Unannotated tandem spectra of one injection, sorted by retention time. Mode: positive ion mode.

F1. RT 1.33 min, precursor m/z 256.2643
82.107[40]
83.079[128]
88.115[82]
131.033[75]
137.172[61]
162.189[140]
180.022[84]
186.136[136]
191.228[105]
192.105[95]
196.067[415]
197.029[187]
211.171[235]
214.208[156]
220.929[121]
224.172[180]
238.159[1000]

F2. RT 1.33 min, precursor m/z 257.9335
105.876[439]
137.111[468]
151.005[490]
186.793[552]
257.933[1000]

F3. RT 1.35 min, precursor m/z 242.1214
146.090[31]
147.909[113]
149.088[82]
151.175[262]
161.168[94]
182.128[339]
182.929[152]
206.166[115]
224.216[641]
225.230[1000]

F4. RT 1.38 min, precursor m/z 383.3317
91.857[23]
93.870[25]
112.920[30]
119.004[30]
147.109[27]
161.096[28]
188.202[27]
194.828[26]
247.244[70]
256.018[27]
291.233[33]
314.680[29]
316.806[27]
321.803[32]
325.892[29]
327.080[124]
354.281[26]
363.020[26]
375.682[29]
383.332[1000]

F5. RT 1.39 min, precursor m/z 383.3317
147.130[57]
151.187[92]
157.093[41]
173.159[46]
189.146[68]
191.190[75]
225.176[112]
247.259[1000]
254.295[43]
271.109[76]
286.924[48]
291.310[192]
299.178[90]
305.148[44]
322.907[178]
325.194[90]
327.153[442]
328.160[111]
347.406[121]
351.368[65]
365.257[257]
366.249[162]

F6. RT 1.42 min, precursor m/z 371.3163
111.059[123]
129.004[454]
146.971[199]
158.981[131]
199.223[32]
241.151[150]
259.216[1000]
265.319[50]
283.235[90]
310.997[87]
312.081[56]
313.149[32]
325.251[47]
343.255[39]
353.178[139]

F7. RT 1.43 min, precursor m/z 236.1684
103.010[40]
104.121[1000]
118.122[34]
131.111[110]
159.173[71]
171.138[96]
179.187[33]
194.005[76]
195.002[113]
218.170[240]
219.214[61]

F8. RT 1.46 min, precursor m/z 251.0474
123.123[203]
135.042[191]
137.090[76]
152.080[88]
153.088[108]
154.987[68]
166.171[73]
167.062[142]
175.082[250]
176.116[70]
177.145[56]
191.952[85]
192.992[456]
195.134[138]
196.032[51]
206.992[277]
209.123[386]
209.931[198]
215.161[313]
223.217[323]
233.264[1000]
234.206[292]

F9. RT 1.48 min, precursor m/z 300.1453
127.955[40]
140.168[50]
159.055[32]
202.043[33]
222.243[50]
237.165[45]
241.013[202]
254.168[130]
255.205[50]
265.234[71]
281.736[121]
283.224[1000]

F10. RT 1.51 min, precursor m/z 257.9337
121.835[277]
154.196[251]
158.977[260]
159.106[246]
175.882[261]
205.068[263]
219.912[259]
257.934[1000]

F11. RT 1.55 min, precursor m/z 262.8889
104.091[49]
104.992[97]
124.828[69]
125.067[54]
126.015[54]
138.118[55]
156.012[53]
164.920[93]
164.930[172]
262.889[1000]

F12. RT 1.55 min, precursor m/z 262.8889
109.145[59]
121.056[59]
132.117[77]
137.107[63]
147.168[78]
151.158[98]
161.126[97]
163.193[92]
165.020[113]
175.011[46]
187.983[49]
191.236[134]
193.191[56]
202.980[201]
207.238[53]
219.045[43]
226.165[49]
244.026[59]
245.276[1000]

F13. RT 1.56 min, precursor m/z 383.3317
105.992[28]
134.091[29]
139.944[43]
190.154[29]
200.816[31]
212.193[29]
247.244[69]
250.834[30]
327.080[100]
327.842[33]
366.973[28]
383.332[1000]

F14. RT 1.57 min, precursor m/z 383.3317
131.042[81]
148.969[103]
161.059[85]
163.136[187]
191.208[254]
215.086[278]
239.215[108]
245.973[190]
247.199[1000]
251.094[82]
268.255[75]
281.171[170]
285.071[100]
291.329[329]
299.091[102]
323.149[235]
324.082[85]
325.100[216]
325.984[119]
327.063[448]
341.323[106]
365.204[908]

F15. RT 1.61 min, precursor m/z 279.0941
103.910[31]
128.896[25]
152.850[27]
175.065[26]
196.030[32]
268.711[28]
279.094[1000]

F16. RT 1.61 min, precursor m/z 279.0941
81.089[61]
133.172[80]
135.071[100]
145.044[83]
147.099[114]
149.073[120]
163.186[115]
164.998[393]
174.017[55]
180.959[58]
189.031[75]
192.022[96]
201.102[95]
205.061[1000]
219.173[108]
220.037[77]
220.990[94]
233.171[55]
237.223[181]
243.144[766]
247.151[192]
261.251[882]

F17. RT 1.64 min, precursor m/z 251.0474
58.048[60]
95.111[195]
133.137[48]
135.136[210]
139.171[169]
141.150[79]
145.149[68]
155.187[116]
160.997[90]
175.189[256]
178.000[67]
181.189[130]
191.205[79]
193.060[1000]
195.046[223]
205.124[180]
210.087[236]
215.265[66]
219.189[40]
223.109[458]
233.173[393]
234.265[149]

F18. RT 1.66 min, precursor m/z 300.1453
96.092[71]
158.914[55]
160.135[59]
164.915[162]
168.163[182]
207.259[52]
209.931[95]
211.137[162]
221.120[77]
229.161[60]
234.099[145]
236.985[108]
239.290[121]
240.741[251]
242.008[79]
247.161[59]
254.189[104]
256.923[91]
264.188[78]
265.307[145]
282.299[969]
283.215[1000]

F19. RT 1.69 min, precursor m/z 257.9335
176.012[201]
177.204[232]
214.223[207]
257.932[1000]

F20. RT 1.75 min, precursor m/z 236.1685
118.127[130]
144.119[98]
149.940[101]
159.126[249]
164.042[51]
171.093[661]
175.852[154]
190.194[261]
194.958[269]
195.952[179]
207.987[139]
218.086[1000]

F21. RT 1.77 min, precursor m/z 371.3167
101.111[41]
111.106[61]
123.089[37]
129.034[287]
132.920[40]
147.022[322]
158.992[166]
193.183[36]
211.098[47]
225.774[37]
241.091[463]
259.133[1000]
276.947[73]
297.066[47]
309.162[252]
311.220[41]
313.148[82]
339.239[41]
353.340[230]
354.255[115]
355.191[41]
362.236[52]

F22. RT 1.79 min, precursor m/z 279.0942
100.008[31]
130.001[27]
165.865[26]
239.910[28]
248.226[26]
279.094[1000]

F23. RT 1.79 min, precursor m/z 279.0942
133.039[72]
134.058[61]
138.171[74]
145.005[86]
147.173[87]
149.050[339]
151.131[141]
154.998[50]
161.090[60]
163.202[95]
164.977[130]
166.968[55]
204.936[463]
219.274[282]
221.247[104]
236.066[67]
237.087[95]
237.838[50]
243.235[356]
261.205[1000]
262.284[161]
268.242[106]

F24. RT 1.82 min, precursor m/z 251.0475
95.115[108]
109.096[31]
133.040[100]
135.180[80]
151.119[55]
159.048[139]
175.202[150]
177.143[117]
191.010[46]
192.927[362]
195.185[47]
205.220[171]
210.048[89]
223.179[294]
233.236[1000]

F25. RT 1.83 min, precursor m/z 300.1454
157.057[239]
158.943[94]
164.020[64]
206.957[41]
209.997[43]
217.140[53]
223.116[60]
225.246[188]
230.178[54]
239.093[85]
240.214[187]
240.965[54]
241.890[50]
254.189[188]
255.178[39]
256.056[49]
264.203[40]
265.206[118]
272.197[60]
281.124[188]
282.173[697]
283.191[1000]

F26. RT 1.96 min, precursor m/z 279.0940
101.035[23]
144.128[26]
155.975[22]
255.746[23]
259.841[25]
269.300[23]
279.094[1000]

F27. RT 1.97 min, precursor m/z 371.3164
111.032[82]
128.981[487]
133.063[64]
147.049[286]
158.958[165]
182.174[31]
241.091[295]
259.103[1000]
275.223[30]
276.924[38]
283.325[100]
309.320[219]
311.199[72]
312.983[42]
315.185[104]
330.068[37]
336.406[34]
353.222[98]
355.040[51]

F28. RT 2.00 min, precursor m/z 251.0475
123.090[609]
131.129[87]
135.111[55]
145.117[54]
147.141[179]
148.119[150]
149.113[126]
153.052[119]
155.019[46]
163.177[74]
171.043[177]
173.118[42]
178.940[330]
191.069[111]
195.090[102]
205.218[495]
209.138[62]
213.017[91]
223.100[113]
233.223[1000]
234.170[152]

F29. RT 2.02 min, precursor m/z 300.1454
121.983[45]
123.073[31]
125.147[47]
151.128[64]
157.036[102]
166.061[53]
207.112[35]
210.250[70]
230.115[31]
239.291[259]
240.164[81]
240.973[136]
246.282[54]
254.217[100]
257.199[103]
264.077[105]
265.171[41]
272.307[237]
282.121[380]
283.173[1000]

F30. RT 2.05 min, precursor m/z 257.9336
115.130[233]
120.861[217]
142.159[285]
158.864[237]
230.810[233]
257.934[1000]

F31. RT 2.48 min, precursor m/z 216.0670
84.995[472]
111.140[159]
113.005[39]
127.922[1000]
154.009[215]
156.173[292]
198.188[64]
198.829[44]

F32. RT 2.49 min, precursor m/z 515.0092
104.992[339]
186.996[1000]
268.999[420]

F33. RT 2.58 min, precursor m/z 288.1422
100.084[58]
104.140[36]
125.137[37]
156.057[79]
177.173[72]
181.211[79]
182.086[395]
190.220[36]
200.079[115]
206.034[158]
213.972[161]
226.074[1000]
228.186[34]
229.205[87]
244.177[108]
253.131[58]
254.098[34]
256.315[109]
270.106[671]

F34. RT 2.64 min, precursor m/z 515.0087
104.993[307]
186.996[1000]
268.999[524]

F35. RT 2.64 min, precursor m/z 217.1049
128.014[7]
217.105[1000]

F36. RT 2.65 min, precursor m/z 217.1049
85.055[797]
111.024[191]
112.042[74]
127.904[1000]
129.013[269]
156.153[116]
157.073[73]
185.049[50]
188.918[76]
198.855[39]

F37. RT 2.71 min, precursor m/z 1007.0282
679.023[105]
760.977[65]
841.158[65]
842.842[1000]
924.883[235]

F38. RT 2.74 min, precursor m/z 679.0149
433.047[39]
514.183[114]
515.004[1000]
596.984[141]

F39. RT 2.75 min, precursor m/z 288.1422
81.009[54]
133.074[64]
156.142[102]
156.995[177]
171.170[53]
177.934[39]
181.990[1000]
183.001[41]
184.222[53]
187.060[119]
199.982[71]
206.225[84]
225.109[54]
226.103[490]
230.222[180]
234.999[37]
243.137[114]
244.282[120]
252.120[56]
256.086[84]
270.132[451]
271.214[262]

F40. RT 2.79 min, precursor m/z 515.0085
104.992[321]
186.996[1000]
268.999[535]

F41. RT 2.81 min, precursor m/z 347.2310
128.870[1000]
187.144[46]
200.065[97]
215.984[139]
217.063[39]
258.969[31]
264.903[508]
267.186[82]
287.067[65]
303.157[37]
304.115[87]
315.269[90]
329.164[889]
330.216[45]
338.259[251]

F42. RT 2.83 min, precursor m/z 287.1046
147.084[122]
150.990[97]
156.050[174]
167.976[144]
169.017[145]
181.137[191]
181.979[688]
188.133[219]
196.158[100]
197.232[184]
204.961[348]
212.061[106]
225.130[127]
227.019[223]
228.117[376]
229.226[251]
241.257[216]
243.127[128]
255.165[205]
259.123[95]
269.144[1000]
269.943[204]

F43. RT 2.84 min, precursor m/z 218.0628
130.010[28]
134.044[14]
218.062[1000]

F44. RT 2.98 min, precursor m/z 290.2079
133.089[75]
170.057[386]
182.127[92]
183.968[698]
185.106[257]
186.153[344]
187.119[100]
202.194[145]
205.956[77]
217.796[80]
229.923[117]
232.120[138]
233.204[100]
242.209[133]
245.086[107]
253.895[176]
255.059[83]
258.249[93]
259.258[81]
262.206[163]
272.157[681]
273.190[1000]

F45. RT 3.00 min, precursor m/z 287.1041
151.052[103]
156.098[55]
169.094[48]
180.990[68]
182.101[333]
183.157[66]
197.094[59]
200.017[64]
214.134[69]
217.247[70]
220.193[50]
222.938[69]
224.971[238]
227.130[45]
229.046[104]
241.257[170]
242.228[152]
243.168[134]
245.162[46]
251.175[64]
259.216[92]
269.170[1000]

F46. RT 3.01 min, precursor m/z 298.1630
136.117[81]
153.026[36]
192.170[66]
197.101[31]
205.255[41]
212.122[42]
216.104[72]
228.091[186]
235.242[34]
236.266[46]
238.199[65]
239.226[77]
245.284[88]
252.080[34]
263.257[257]
279.282[49]
280.227[767]
281.177[1000]

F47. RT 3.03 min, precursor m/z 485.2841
254.064[1000]
297.134[87]
338.932[55]
343.174[63]
344.411[85]
349.047[268]
349.963[57]
360.171[58]
365.092[57]
379.272[156]
400.060[59]
400.982[64]
423.162[108]
424.877[79]
426.736[85]
429.150[141]
449.355[235]
453.266[62]
467.161[375]
468.352[216]
474.075[223]
476.864[78]

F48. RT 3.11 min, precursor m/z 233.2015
151.067[1000]
192.211[73]
216.169[61]

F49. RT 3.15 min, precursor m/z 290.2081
138.107[53]
159.166[109]
174.108[122]
185.141[978]
190.129[104]
201.092[165]
206.991[73]
208.023[66]
217.084[87]
218.186[75]
227.228[121]
229.951[197]
231.251[106]
244.106[166]
245.117[108]
254.109[349]
255.220[108]
259.124[122]
262.245[129]
263.331[94]
272.212[1000]
273.148[734]

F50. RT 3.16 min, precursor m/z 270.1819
167.964[165]
188.076[238]
200.074[1000]
252.152[43]

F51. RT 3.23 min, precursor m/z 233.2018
107.080[1000]
108.079[545]
116.125[58]
117.143[39]
122.910[36]
135.096[31]
151.078[61]
156.873[55]
159.113[38]
170.206[59]
171.090[385]
173.033[48]
175.016[80]
175.924[219]
205.163[99]
215.166[119]

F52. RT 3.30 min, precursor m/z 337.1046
168.126[81]
212.160[268]
238.104[1000]
267.112[206]
273.208[45]
291.145[35]
301.351[100]
318.097[39]
319.157[268]
320.107[296]

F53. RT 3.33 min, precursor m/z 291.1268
185.010[203]
217.028[1000]
235.044[745]
259.090[326]
273.063[224]

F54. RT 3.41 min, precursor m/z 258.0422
194.010[51]
196.005[1000]
258.042[761]

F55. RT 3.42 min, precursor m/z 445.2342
107.997[159]
132.963[167]
205.175[126]
207.228[396]
221.058[184]
279.064[168]
295.168[189]
309.020[238]
313.216[138]
333.122[384]
333.890[146]
341.232[275]
347.140[218]
351.251[148]
385.134[270]
386.209[164]
387.337[200]
409.216[236]
426.395[321]
427.267[1000]
428.283[295]
436.882[146]

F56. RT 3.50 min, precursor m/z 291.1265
184.970[105]
216.958[503]
234.966[62]
259.042[1000]
273.060[127]

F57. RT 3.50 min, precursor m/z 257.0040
172.956[65]
194.010[205]
195.013[1000]
230.014[89]

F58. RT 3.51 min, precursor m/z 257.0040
87.996[1000]
90.110[408]
97.116[35]
105.004[50]
147.109[78]
165.079[37]
169.179[135]
171.121[72]
175.066[84]
179.156[53]
194.027[370]
195.082[676]
201.206[88]
212.212[63]
225.181[57]
227.161[97]
230.135[816]

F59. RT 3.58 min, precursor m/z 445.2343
121.070[150]
127.120[114]
129.093[125]
173.104[123]
175.171[91]
217.031[216]
255.024[94]
270.279[90]
311.004[173]
333.414[269]
360.239[102]
362.169[189]
364.073[153]
381.048[197]
382.837[180]
384.395[108]
398.292[150]
401.249[244]
416.414[107]
427.304[1000]
428.202[311]
428.852[92]

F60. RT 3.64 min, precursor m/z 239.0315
88.026[1000]
89.098[42]
133.045[93]
221.138[101]

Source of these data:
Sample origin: Homo sapiens
Instrument: LTQ Orbitrap Velos
Treatment: mock infection
Strain: HEK293T-ACE2
Material: cells
Dataset: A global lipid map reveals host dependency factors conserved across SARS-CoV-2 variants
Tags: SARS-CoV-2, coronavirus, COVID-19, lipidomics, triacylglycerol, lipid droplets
